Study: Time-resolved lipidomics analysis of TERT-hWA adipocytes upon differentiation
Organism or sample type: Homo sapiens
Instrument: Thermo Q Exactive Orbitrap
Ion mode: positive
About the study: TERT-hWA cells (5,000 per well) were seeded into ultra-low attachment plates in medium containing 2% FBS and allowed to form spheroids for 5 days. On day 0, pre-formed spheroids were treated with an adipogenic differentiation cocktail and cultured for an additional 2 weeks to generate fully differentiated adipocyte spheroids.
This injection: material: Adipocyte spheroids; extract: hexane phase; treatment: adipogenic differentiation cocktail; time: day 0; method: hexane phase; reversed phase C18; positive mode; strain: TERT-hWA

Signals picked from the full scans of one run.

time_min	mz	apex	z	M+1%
20.87	355.289	6.3e4	-	-
20.91	854.729	2.1e5	-	-
20.91	315.179	8.3e4	-	-
20.91	869.700	7.9e4	-	-
20.91	1055.902	7.7e4	-	-
20.91	938.818	7.1e4	-	-
20.91	394.301	6.4e4	-	-
20.91	288.217	6.3e4	-	-
20.91	334.332	5.7e4	-	-
20.91	267.232	5.4e4	-	-
20.96	888.803	2.1e5	1	74
20.96	827.711	1.6e5	1	58
20.96	787.842	5.5e4	-	-
21.01	801.696	1.4e5	1	52
21.01	378.901	9.3e4	-	-
21.05	950.819	1.2e5	1	80
21.05	912.805	5.4e4	-	-
21.09	893.758	1.1e5	1	62
21.09	567.893	7.3e4	-	-
21.14	867.743	1.8e5	1	60
21.14	513.372	6.4e4	-	-
21.14	520.437	5.0e4	-	-
21.19	682.807	1.3e5	-	-
21.19	317.136	5.9e4	-	-
21.19	301.163	5.1e4	-	-
21.19	606.788	4.8e4	-	-
21.23	924.802	9.0e4	-	-
21.23	420.260	5.5e4	-	-
21.23	481.285	5.4e4	-	-
21.23	279.121	4.8e4	-	-
21.23	351.179	4.3e4	-	-
21.27	577.540	8.9e4	-	-
21.27	341.194	5.2e4	-	-
21.27	381.341	4.9e4	-	-
21.32	841.727	1.2e5	1	62
21.32	454.294	5.4e4	-	-
21.32	563.371	5.3e4	-	-
21.32	845.799	4.7e4	-	-
21.36	399.200	5.5e4	-	-
21.36	427.847	5.2e4	-	-
21.41	285.965	5.1e4	-	-
21.41	286.165	4.5e4	-	-
21.45	957.790	1.7e5	1	68
21.45	257.136	8.3e4	-	-
21.45	914.820	7.1e4	-	-
21.45	429.320	5.7e4	-	-
21.45	310.223	5.2e4	-	-
21.45	392.229	5.1e4	-	-
21.45	391.258	4.5e4	-	-
21.49	986.912	1.2e5	1	60
21.49	815.711	9.1e4	-	-
21.49	916.833	7.4e4	-	-
21.54	947.748	7.7e4	-	-
21.58	931.774	2.2e5	1	72
21.58	385.236	6.7e4	-	-
21.58	316.212	5.8e4	-	-
21.58	288.225	4.4e4	-	-
21.63	397.184	6.0e4	-	-
21.63	954.758	5.3e4	-	-
21.67	960.896	8.6e4	-	-
21.67	355.282	5.5e4	-	-
21.72	273.139	5.5e4	-	-
21.72	276.181	5.2e4	-	-
21.76	383.169	5.7e4	-	-
21.81	400.298	7.0e4	-	-
21.81	353.158	7.0e4	-	-
21.81	638.657	6.2e4	-	-
21.81	646.460	5.9e4	-	-
21.81	761.221	5.4e4	-	-
21.81	338.232	5.3e4	-	-
21.85	366.264	1.0e5	-	-
21.85	269.075	6.7e4	-	-
21.85	321.206	4.9e4	-	-
21.85	606.788	4.4e4	-	-
21.90	916.833	1.4e5	1	70
21.90	352.234	6.2e4	-	-
21.90	258.170	6.0e4	-	-
21.90	402.358	5.7e4	-	-
21.90	320.244	5.6e4	-	-
21.90	285.243	5.3e4	-	-
21.90	833.242	5.1e4	-	-
21.94	462.147	7.2e4	-	-
21.94	305.252	6.6e4	-	-
21.94	337.163	5.1e4	-	-
21.99	933.790	1.4e5	1	74
21.99	297.169	7.0e4	-	-
21.99	480.158	6.1e4	-	-
22.03	272.259	5.7e4	-	-
22.03	399.200	5.3e4	-	-
22.03	381.341	5.3e4	-	-
22.03	306.944	5.3e4	-	-
22.03	686.440	5.3e4	-	-
22.03	666.688	4.7e4	-	-
22.07	283.152	1.0e5	-	-
22.07	383.169	5.7e4	-	-
22.12	954.846	1.2e5	1	65
22.12	352.983	6.1e4	-	-
22.12	335.175	4.8e4	-	-
22.16	895.773	1.9e5	1	55
22.16	329.230	6.3e4	-	-
